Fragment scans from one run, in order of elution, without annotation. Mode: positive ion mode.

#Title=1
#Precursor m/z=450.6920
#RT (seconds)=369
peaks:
• 60.044	415
• 60.080	70
• 62.929	132
• 64.927	61
• 67.054	131
• 69.069	160
• 70.065	91
• 71.049	105
• 71.085	200
• 73.028	122
• 73.065	71
• 77.038	194
• 79.053	70
• 80.052	40
• 81.069	132
• 83.085	85
• 85.101	82
• 87.044	137
• 89.059	999
• 91.054	102
• 93.069	68
• 95.085	149
• 97.066	44
• 97.100	49
• 101.059	42
• 107.085	64
• 109.028	51
• 109.100	89
• 119.085	50
• 123.079	50
• 133.086	267
• 177.111	40
• 184.073	53
• 197.080	68
//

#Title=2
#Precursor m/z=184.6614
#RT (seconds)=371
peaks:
• 60.044	93
• 60.080	56
• 62.929	88
• 64.927	43
• 67.054	97
• 69.070	101
• 70.065	56
• 71.049	71
• 71.085	117
• 73.028	76
• 77.038	110
• 79.054	61
• 81.070	94
• 83.085	60
• 85.101	61
• 87.044	114
• 89.060	999
• 90.063	54
• 91.054	69
• 93.069	54
• 95.085	100
• 107.084	43
• 109.100	55
• 121.100	43
• 133.085	272
//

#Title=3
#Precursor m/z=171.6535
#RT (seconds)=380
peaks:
• 62.929	69
• 67.054	72
• 69.070	85
• 71.085	114
• 73.028	62
• 77.038	68
• 81.070	65
• 83.085	52
• 85.101	42
• 87.044	66
• 89.060	999
• 90.062	40
• 91.054	66
• 95.085	71
• 109.100	47
• 133.086	112
//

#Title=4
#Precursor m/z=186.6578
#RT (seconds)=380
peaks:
• 62.928	83
• 67.054	78
• 69.070	90
• 70.065	43
• 71.085	129
• 73.028	68
• 77.038	61
• 79.054	48
• 81.070	103
• 83.085	55
• 85.101	56
• 87.044	62
• 89.060	999
• 91.054	65
• 93.069	49
• 95.085	72
• 107.085	57
• 109.101	60
• 121.100	43
• 133.086	106
• 184.073	46
//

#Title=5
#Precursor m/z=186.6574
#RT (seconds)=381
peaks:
• 60.081	55
• 62.929	86
• 67.054	116
• 69.070	111
• 70.065	60
• 71.085	168
• 73.028	88
• 77.038	87
• 79.054	58
• 81.069	114
• 83.085	63
• 85.101	70
• 87.043	98
• 89.060	999
• 91.054	79
• 93.069	70
• 95.085	98
• 97.100	45
• 105.069	41
• 107.085	49
• 109.100	74
• 123.080	44
• 133.086	148
• 184.073	49
//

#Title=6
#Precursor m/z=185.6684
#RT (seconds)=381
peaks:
• 60.081	73
• 62.929	110
• 64.926	50
• 67.054	161
• 69.070	138
• 70.065	49
• 71.049	55
• 71.085	196
• 73.028	103
• 73.065	43
• 77.038	89
• 79.054	66
• 81.069	139
• 83.085	75
• 85.101	86
• 87.043	83
• 89.060	999
• 91.054	90
• 93.069	54
• 95.085	123
• 97.064	48
• 97.101	42
• 105.069	54
• 107.085	55
• 109.100	69
• 121.101	45
• 123.080	52
• 133.086	135
• 184.073	61
//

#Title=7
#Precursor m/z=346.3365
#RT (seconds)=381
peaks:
• 60.045	47
• 60.080	68
• 62.928	101
• 64.927	54
• 65.038	54
• 67.054	149
• 69.070	130
• 70.065	75
• 71.049	62
• 71.085	222
• 73.028	142
• 73.065	55
• 77.038	102
• 79.054	92
• 81.070	155
• 83.085	76
• 85.101	73
• 87.044	100
• 89.060	999
• 90.063	44
• 91.054	136
• 93.069	95
• 95.085	127
• 97.100	58
• 107.084	47
• 109.100	93
• 119.085	42
• 121.100	54
• 123.081	51
• 123.116	43
• 133.086	143
• 184.074	77
• 283.262	42
//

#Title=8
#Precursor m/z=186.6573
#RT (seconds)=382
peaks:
• 60.044	44
• 60.080	97
• 62.929	133
• 64.927	59
• 67.054	176
• 69.070	228
• 70.065	83
• 71.048	55
• 71.085	233
• 73.028	146
• 73.065	42
• 77.038	132
• 79.054	103
• 81.069	200
• 83.085	104
• 85.101	100
• 87.043	102
• 87.091	41
• 88.075	40
• 89.059	999
• 91.054	137
• 93.069	93
• 95.085	173
• 97.065	42
• 97.101	67
• 105.069	64
• 107.085	64
• 109.100	93
• 121.100	71
• 123.080	53
• 133.086	157
• 184.073	61
//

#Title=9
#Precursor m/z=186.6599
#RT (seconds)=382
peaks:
• 60.044	56
• 60.080	71
• 62.928	132
• 64.927	71
• 65.038	44
• 67.054	238
• 69.069	206
• 70.066	116
• 71.048	77
• 71.085	271
• 73.028	166
• 73.067	61
• 77.039	135
• 79.054	138
• 81.070	186
• 83.050	53
• 83.085	125
• 85.065	45
• 85.101	86
• 87.044	138
• 89.059	999
• 90.063	52
• 91.054	154
• 93.069	104
• 95.085	179
• 97.065	47
• 97.101	58
• 105.069	62
• 107.085	83
• 109.101	129
• 119.085	59
• 121.101	98
• 123.080	57
• 123.116	49
• 133.086	162
• 184.073	91
//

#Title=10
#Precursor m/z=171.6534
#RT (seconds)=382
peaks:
• 60.080	93
• 62.929	148
• 64.927	64
• 65.038	46
• 67.054	209
• 69.035	49
• 69.069	215
• 70.065	117
• 71.049	102
• 71.085	278
• 73.028	222
• 73.065	74
• 77.038	145
• 79.054	104
• 81.069	186
• 83.086	159
• 85.101	111
• 87.044	140
• 89.059	999
• 91.054	123
• 93.070	145
• 95.085	227
• 97.065	56
• 97.101	63
• 99.043	49
• 101.059	44
• 105.070	59
• 107.085	87
• 109.100	124
• 119.085	58
• 121.100	90
• 123.079	105
• 123.117	45
• 131.085	49
• 133.086	185
• 135.116	44
//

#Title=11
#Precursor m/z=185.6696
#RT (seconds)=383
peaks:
• 60.081	91
• 62.929	187
• 64.927	71
• 65.038	44
• 67.054	206
• 69.069	247
• 70.065	111
• 71.049	79
• 71.085	291
• 72.082	45
• 73.028	205
• 73.065	59
• 77.038	121
• 79.054	101
• 81.070	209
• 83.085	125
• 85.101	142
• 87.044	134
• 88.076	44
• 89.060	999
• 90.975	46
• 91.054	140
• 93.069	89
• 95.085	212
• 97.064	72
• 97.100	91
• 101.059	51
• 105.070	66
• 107.084	111
• 109.066	46
• 109.100	106
• 121.100	65
• 123.081	62
• 133.086	164
• 135.115	52
• 184.073	94
//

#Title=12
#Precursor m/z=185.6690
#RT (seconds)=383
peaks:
• 60.045	48
• 60.080	89
• 62.928	165
• 64.927	73
• 65.038	59
• 67.054	174
• 69.070	225
• 70.066	128
• 71.049	97
• 71.085	285
• 73.028	296
• 73.064	62
• 77.038	150
• 79.054	110
• 81.070	211
• 83.085	115
• 85.101	98
• 87.044	110
• 88.076	54
• 89.059	999
• 91.054	153
• 93.069	131
• 95.085	180
• 97.064	50
• 97.100	62
• 105.069	48
• 107.085	76
• 109.101	147
• 111.045	47
• 119.084	66
• 121.100	75
• 123.080	73
• 131.084	51
• 133.085	185
• 135.116	46
• 184.072	96
//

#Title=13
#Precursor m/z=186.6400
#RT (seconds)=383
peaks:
• 60.075	82
• 62.922	176
• 64.920	55
• 65.031	64
• 67.047	169
• 69.063	215
• 70.058	106
• 71.042	79
• 71.079	287
• 72.074	44
• 73.021	185
• 73.057	50
• 77.031	141
• 79.046	96
• 81.062	225
• 83.041	40
• 83.077	134
• 85.057	43
• 85.092	109
• 87.035	106
• 89.051	999
• 91.045	127
• 93.060	122
• 95.076	214
• 97.055	66
• 97.091	57
• 105.059	54
• 107.075	62
• 109.090	112
• 111.069	42
• 119.073	53
• 121.088	75
• 123.067	74
• 123.104	41
• 133.073	139
• 184.055	113
//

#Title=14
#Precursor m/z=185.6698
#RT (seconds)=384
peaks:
• 60.044	56
• 60.080	93
• 62.929	164
• 64.926	72
• 65.038	79
• 67.054	230
• 69.069	250
• 70.065	128
• 71.050	136
• 71.085	396
• 73.028	281
• 73.065	72
• 77.038	139
• 79.054	116
• 81.070	201
• 83.085	122
• 85.101	164
• 87.044	160
• 88.076	77
• 89.059	999
• 90.063	53
• 91.054	151
• 93.069	105
• 95.085	224
• 97.065	58
• 97.100	70
• 105.069	82
• 107.085	103
• 109.101	103
• 111.081	49
• 119.085	51
• 121.100	78
• 123.080	106
• 123.117	55
• 133.086	169
• 184.074	83
//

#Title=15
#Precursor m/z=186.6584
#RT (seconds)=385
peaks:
• 60.044	76
• 60.081	109
• 62.929	182
• 64.927	82
• 65.038	50
• 67.054	204
• 69.070	227
• 70.065	122
• 71.049	88
• 71.085	331
• 72.082	53
• 73.028	217
• 73.064	68
• 77.038	150
• 79.054	97
• 81.070	233
• 83.085	152
• 85.101	124
• 87.044	160
• 89.060	999
• 91.054	420
• 93.069	109
• 95.085	211
• 97.065	67
• 97.101	97
• 105.069	94
• 107.085	108
• 109.101	124
• 117.069	46
• 119.085	55
• 121.100	54
• 123.080	79
• 123.117	67
• 133.087	149
• 135.116	70
• 184.073	77
//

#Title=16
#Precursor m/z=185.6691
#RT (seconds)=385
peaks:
• 60.046	79
• 60.081	79
• 62.929	198
• 64.926	78
• 65.038	59
• 67.054	218
• 69.070	229
• 70.065	147
• 71.049	94
• 71.085	313
• 73.028	253
• 73.065	85
• 77.039	149
• 79.054	158
• 81.070	231
• 83.085	147
• 85.100	162
• 87.044	136
• 89.060	999
• 90.064	47
• 91.054	395
• 93.070	124
• 95.085	225
• 97.064	54
• 97.101	106
• 101.060	57
• 107.085	97
• 109.100	111
• 111.117	48
• 119.085	63
• 121.101	106
• 123.079	79
• 123.116	63
• 133.087	135
• 135.116	53
• 184.073	110
//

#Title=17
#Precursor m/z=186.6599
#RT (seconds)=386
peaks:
• 60.045	53
• 60.080	119
• 62.929	181
• 64.927	73
• 65.039	61
• 67.054	250
• 69.070	211
• 70.065	107
• 71.049	107
• 71.085	354
• 72.082	52
• 73.028	257
• 73.065	65
• 77.039	161
• 79.054	122
• 81.069	239
• 83.085	177
• 85.065	52
• 85.101	204
• 87.044	143
• 89.059	999
• 90.062	51
• 91.054	394
• 93.069	128
• 95.084	213
• 97.066	64
• 97.101	88
• 105.069	61
• 107.085	83
• 109.101	130
• 119.085	56
• 121.100	88
• 123.079	77
• 123.116	61
• 133.086	171
• 184.073	120
//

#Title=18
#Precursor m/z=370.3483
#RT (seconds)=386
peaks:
• 60.044	60
• 60.081	81
• 62.929	167
• 64.927	82
• 65.038	58
• 67.054	216
• 69.070	232
• 70.065	111
• 71.049	99
• 71.085	350
• 73.028	253
• 73.065	75
• 77.038	149
• 79.054	125
• 81.070	268
• 83.049	52
• 83.085	160
• 85.101	218
• 87.044	175
• 89.059	999
• 91.054	405
• 93.069	109
• 95.085	194
• 97.065	74
• 97.102	85
• 105.069	65
• 107.084	92
• 109.101	167
• 111.080	58
• 119.084	70
• 121.101	85
• 123.080	92
• 133.086	176
• 135.115	55
• 184.073	102
• 283.263	69
//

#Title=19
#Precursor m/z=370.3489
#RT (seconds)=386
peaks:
• 60.044	76
• 60.081	122
• 62.929	170
• 64.927	100
• 65.038	63
• 67.054	216
• 69.070	209
• 70.065	125
• 71.049	117
• 71.085	365
• 73.028	230
• 73.065	87
• 77.038	176
• 79.054	126
• 81.070	277
• 83.085	148
• 85.101	155
• 87.044	148
• 89.060	999
• 90.062	56
• 91.054	396
• 93.069	78
• 95.085	241
• 97.065	66
• 97.101	93
• 105.069	74
• 107.085	122
• 109.100	124
• 119.084	59
• 121.100	94
• 123.079	85
• 123.115	67
• 133.087	195
• 184.073	87
• 197.080	48
• 283.262	63
//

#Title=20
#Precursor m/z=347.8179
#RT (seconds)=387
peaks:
• 60.045	71
• 60.080	135
• 62.929	211
• 64.927	83
• 65.038	76
• 67.054	240
• 69.069	270
• 70.065	141
• 71.049	100
• 71.085	377
• 73.028	215
• 73.065	72
• 77.038	173
• 79.054	165
• 81.069	192
• 83.085	164
• 85.100	148
• 87.044	180
• 88.075	65
• 89.059	999
• 91.054	306
• 93.069	101
• 95.085	246
• 97.065	81
• 97.101	95
• 105.069	78
• 107.085	101
• 109.101	184
• 119.085	97
• 121.101	116
• 123.080	88
• 131.085	75
• 133.086	204
• 135.116	75
• 184.072	119
• 283.262	62
//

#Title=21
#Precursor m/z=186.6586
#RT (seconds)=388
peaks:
• 60.044	76
• 60.080	89
• 62.929	223
• 64.927	79
• 65.039	55
• 67.054	251
• 69.069	265
• 70.065	142
• 71.049	100
• 71.085	355
• 73.028	274
• 73.065	51
• 77.038	175
• 79.054	141
• 81.070	252
• 83.085	181
• 85.101	187
• 87.044	152
• 88.075	80
• 89.060	999
• 91.054	214
• 93.069	123
• 95.085	209
• 97.064	62
• 97.101	88
• 101.058	58
• 105.069	83
• 107.085	99
• 109.100	137
• 119.084	66
• 121.100	90
• 123.081	72
• 123.116	71
• 133.087	157
• 135.117	51
• 184.073	112
//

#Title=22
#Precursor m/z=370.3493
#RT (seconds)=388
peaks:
• 60.044	69
• 60.081	107
• 62.929	190
• 64.927	68
• 67.054	230
• 69.070	286
• 70.065	152
• 71.049	111
• 71.085	446
• 73.028	222
• 73.065	68
• 77.038	217
• 79.054	152
• 80.051	67
• 81.070	287
• 83.085	189
• 85.101	181
• 87.044	130
• 88.076	80
• 89.060	999
• 91.054	193
• 93.070	109
• 95.085	275
• 97.101	95
• 105.069	78
• 107.085	97
• 109.028	61
• 109.101	136
• 111.081	64
• 119.085	84
• 121.100	75
• 123.080	81
• 123.115	69
• 133.086	190
• 184.073	118
• 264.268	61
//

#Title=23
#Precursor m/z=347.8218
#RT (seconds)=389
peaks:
• 60.045	97
• 60.081	99
• 62.929	209
• 64.927	82
• 65.038	69
• 67.054	315
• 69.069	416
• 70.065	133
• 71.048	114
• 71.085	757
• 73.028	362
• 77.039	173
• 79.054	156
• 81.070	319
• 83.049	68
• 83.085	295
• 85.065	63
• 85.101	261
• 87.043	212
• 88.076	104
• 89.059	999
• 91.054	192
• 93.069	165
• 95.085	285
• 97.064	82
• 97.100	124
• 107.085	138
• 109.100	175
• 119.084	92
• 121.101	87
• 123.080	74
• 123.116	70
• 133.086	204
• 184.073	123
• 197.080	64
• 311.293	173
//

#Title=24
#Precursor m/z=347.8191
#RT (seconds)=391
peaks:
• 60.081	124
• 62.929	205
• 64.927	86
• 65.039	79
• 67.054	367
• 69.070	359
• 70.065	153
• 71.049	146
• 71.085	718
• 73.028	318
• 73.065	69
• 77.038	165
• 79.054	165
• 81.070	339
• 83.049	73
• 83.085	258
• 85.101	235
• 87.044	150
• 89.059	999
• 91.054	158
• 93.069	156
• 95.085	381
• 97.064	90
• 97.101	107
• 105.069	76
• 107.085	94
• 109.100	182
• 119.085	69
• 121.100	123
• 123.081	69
• 123.117	77
• 133.086	188
• 184.073	116
• 197.081	118
• 283.262	84
• 311.293	198
//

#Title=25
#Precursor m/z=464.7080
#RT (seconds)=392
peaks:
• 60.080	90
• 62.929	175
• 64.927	76
• 65.038	76
• 67.054	258
• 69.070	325
• 70.066	106
• 71.049	179
• 71.085	479
• 73.028	282
• 73.066	70
• 77.038	126
• 79.054	130
• 81.069	253
• 83.085	199
• 85.101	169
• 87.044	206
• 88.076	74
• 89.059	999
• 91.054	171
• 93.069	131
• 95.085	285
• 97.065	75
• 97.101	92
• 105.069	74
• 107.085	105
• 109.028	76
• 109.100	164
• 119.084	80
• 121.100	113
• 123.080	90
• 123.117	75
• 133.086	265
• 184.073	117
• 197.080	100
• 311.294	125
//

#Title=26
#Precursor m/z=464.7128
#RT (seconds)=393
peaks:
• 60.047	64
• 60.081	70
• 62.929	148
• 64.927	67
• 65.038	52
• 67.054	198
• 69.070	262
• 70.065	89
• 71.049	176
• 71.085	311
• 73.028	236
• 77.038	124
• 79.054	109
• 80.051	50
• 81.070	161
• 83.085	141
• 85.101	113
• 87.044	203
• 88.076	51
• 89.060	999
• 91.054	116
• 93.070	91
• 95.085	192
• 97.101	79
• 105.070	61
• 107.085	77
• 109.027	84
• 109.101	145
• 119.085	51
• 121.100	63
• 123.080	92
• 123.117	68
• 133.086	279
• 184.072	83
• 197.080	159
• 283.263	71
//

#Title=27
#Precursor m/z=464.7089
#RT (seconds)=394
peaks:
• 60.045	72
• 60.080	80
• 62.929	120
• 64.927	43
• 67.054	204
• 69.070	224
• 70.066	88
• 71.049	181
• 71.085	240
• 73.028	163
• 73.064	68
• 77.038	97
• 79.054	89
• 81.070	201
• 83.085	136
• 85.101	131
• 87.044	150
• 87.091	45
• 89.059	999
• 91.054	119
• 93.069	93
• 95.085	189
• 97.100	85
• 105.069	73
• 107.085	77
• 109.028	104
• 109.100	127
• 119.084	61
• 121.100	61
• 123.080	73
• 123.116	43
• 133.085	237
• 169.049	58
• 184.073	73
• 197.080	197
• 283.261	72
//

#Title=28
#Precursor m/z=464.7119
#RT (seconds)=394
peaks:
• 60.081	141
• 62.929	109
• 64.926	47
• 67.054	173
• 69.069	194
• 70.065	87
• 71.049	173
• 71.085	205
• 73.028	184
• 73.066	44
• 77.039	85
• 79.054	81
• 81.070	188
• 83.049	43
• 83.085	135
• 85.101	80
• 87.044	128
• 89.060	999
• 90.063	44
• 91.054	105
• 93.069	85
• 95.085	174
• 97.064	54
• 97.101	74
• 99.044	46
• 105.069	57
• 107.085	61
• 109.028	82
• 109.101	131
• 121.100	64
• 123.080	67
• 133.085	273
• 169.049	57
• 184.072	67
• 197.080	186
• 283.263	57
//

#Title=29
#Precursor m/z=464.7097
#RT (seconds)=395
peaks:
• 60.081	286
• 62.929	70
• 67.054	117
• 69.069	150
• 70.065	69
• 71.049	153
• 71.085	220
• 73.028	147
• 73.065	47
• 77.038	76
• 79.054	58
• 81.069	144
• 83.085	93
• 85.101	94
• 87.044	143
• 89.060	999
• 90.063	41
• 91.054	88
• 93.070	73
• 95.085	133
• 97.065	43
• 97.100	46
• 105.069	51
• 107.085	46
• 109.028	61
• 109.101	78
• 119.085	46
• 121.101	57
• 123.079	50
• 133.086	232
• 184.072	65
• 197.080	191
• 283.263	41
//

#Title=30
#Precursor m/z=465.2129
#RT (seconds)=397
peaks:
• 60.081	173
• 62.928	60
• 67.054	107
• 69.070	101
• 70.065	40
• 71.049	103
• 71.085	138
• 73.028	91
• 77.038	56
• 79.054	57
• 81.070	110
• 83.085	70
• 85.101	54
• 87.043	86
• 89.060	999
• 91.054	50
• 93.069	52
• 95.085	97
• 97.101	42
• 107.085	42
• 109.028	51
• 109.100	52
• 133.085	183
• 197.080	105
//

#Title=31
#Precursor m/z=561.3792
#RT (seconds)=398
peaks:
• 60.081	60
• 62.929	43
• 67.054	86
• 69.070	93
• 71.049	69
• 71.085	166
• 73.028	125
• 77.038	47
• 81.069	86
• 83.085	74
• 85.101	61
• 87.044	96
• 89.060	999
• 90.063	48
• 91.054	43
• 95.085	88
• 109.101	57
• 133.086	188
• 197.081	53
//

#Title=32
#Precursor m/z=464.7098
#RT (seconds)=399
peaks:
• 60.081	46
• 62.929	53
• 67.054	84
• 69.070	100
• 71.049	45
• 71.085	140
• 73.028	100
• 77.038	53
• 81.070	90
• 83.085	56
• 85.101	64
• 87.044	76
• 89.060	999
• 95.085	75
• 133.086	153
• 197.080	52
//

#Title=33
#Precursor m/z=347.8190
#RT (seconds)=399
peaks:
• 60.081	43
• 67.054	80
• 69.070	90
• 71.085	146
• 73.028	96
• 81.070	88
• 83.085	52
• 85.101	66
• 87.044	53
• 89.060	999
• 95.085	74
• 109.101	55
• 133.086	144
• 197.080	45
//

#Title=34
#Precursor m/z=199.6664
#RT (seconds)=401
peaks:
• 62.929	51
• 67.054	78
• 69.070	87
• 71.049	50
• 71.085	111
• 73.028	67
• 77.038	44
• 79.054	43
• 81.070	93
• 83.085	62
• 85.101	52
• 87.044	70
• 89.060	999
• 90.063	46
• 91.054	42
• 95.085	76
• 109.101	48
• 133.085	133
//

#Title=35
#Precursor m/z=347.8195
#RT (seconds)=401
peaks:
• 62.929	48
• 67.054	79
• 69.070	92
• 71.085	117
• 73.028	61
• 77.038	42
• 81.069	76
• 83.085	42
• 85.101	52
• 87.044	65
• 89.060	999
• 95.085	79
• 109.101	46
• 133.086	124
//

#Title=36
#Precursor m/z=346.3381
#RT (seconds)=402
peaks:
• 60.081	53
• 62.929	54
• 67.054	67
• 69.070	77
• 71.085	115
• 73.028	44
• 77.038	48
• 81.069	84
• 83.085	59
• 85.100	56
• 87.044	77
• 89.060	999
• 90.063	42
• 91.054	51
• 93.069	45
• 95.085	85
• 109.101	41
• 133.086	110
//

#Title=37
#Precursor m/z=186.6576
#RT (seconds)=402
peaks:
• 60.081	43
• 62.929	58
• 67.054	75
• 69.070	112
• 70.065	41
• 71.049	54
• 71.085	138
• 73.028	46
• 77.038	49
• 79.054	50
• 81.069	87
• 83.085	70
• 85.101	57
• 87.044	69
• 89.060	999
• 90.063	47
• 91.054	43
• 93.069	48
• 95.085	90
• 97.101	41
• 107.085	42
• 109.101	51
• 133.085	124
//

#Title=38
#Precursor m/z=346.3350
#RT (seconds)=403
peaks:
• 60.044	42
• 60.080	52
• 62.929	73
• 67.054	115
• 69.069	131
• 70.065	55
• 71.049	55
• 71.085	181
• 73.028	60
• 77.038	54
• 79.054	52
• 81.070	113
• 83.085	85
• 85.101	77
• 87.044	91
• 89.060	999
• 91.054	78
• 93.069	66
• 95.085	123
• 97.065	42
• 97.101	52
• 107.085	41
• 109.101	80
• 121.101	55
• 133.086	144
• 184.073	49
//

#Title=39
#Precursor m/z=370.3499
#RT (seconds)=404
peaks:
• 60.045	48
• 60.081	53
• 62.929	90
• 64.927	42
• 67.054	133
• 69.070	168
• 70.066	62
• 71.049	50
• 71.086	203
• 73.028	89
• 77.038	72
• 79.054	71
• 81.070	112
• 83.086	93
• 85.101	82
• 87.044	85
• 89.060	999
• 91.054	82
• 93.070	54
• 95.085	150
• 97.066	52
• 97.101	61
• 107.085	54
• 109.101	78
• 121.100	51
• 123.081	47
• 123.116	43
• 133.086	105
• 311.294	70
//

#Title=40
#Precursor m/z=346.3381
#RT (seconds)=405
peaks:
• 60.044	59
• 60.081	99
• 62.929	95
• 64.927	59
• 67.054	146
• 69.070	170
• 70.065	77
• 71.049	74
• 71.085	259
• 72.082	44
• 73.028	108
• 77.039	62
• 79.054	92
• 81.069	144
• 83.085	114
• 85.101	118
• 87.044	104
• 89.060	999
• 91.054	105
• 93.069	72
• 95.085	180
• 97.065	46
• 97.101	90
• 105.070	49
• 107.085	62
• 109.101	100
• 111.082	41
• 121.101	64
• 123.080	53
• 123.117	43
• 133.086	135
• 184.073	59
• 311.294	60
//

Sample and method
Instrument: 6540 Q-TOF LC/MS
Preparation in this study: Purified toxin standards analysed by reverse-phase LC-MS/MS on an Agilent 6540 Q-TOF.
Run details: material: azaspiracid AZA-4; run type: standard
Dataset: MetaboLights MTBLS599 - GNPS Marine toxins spectral database for dereplication purpose
Repository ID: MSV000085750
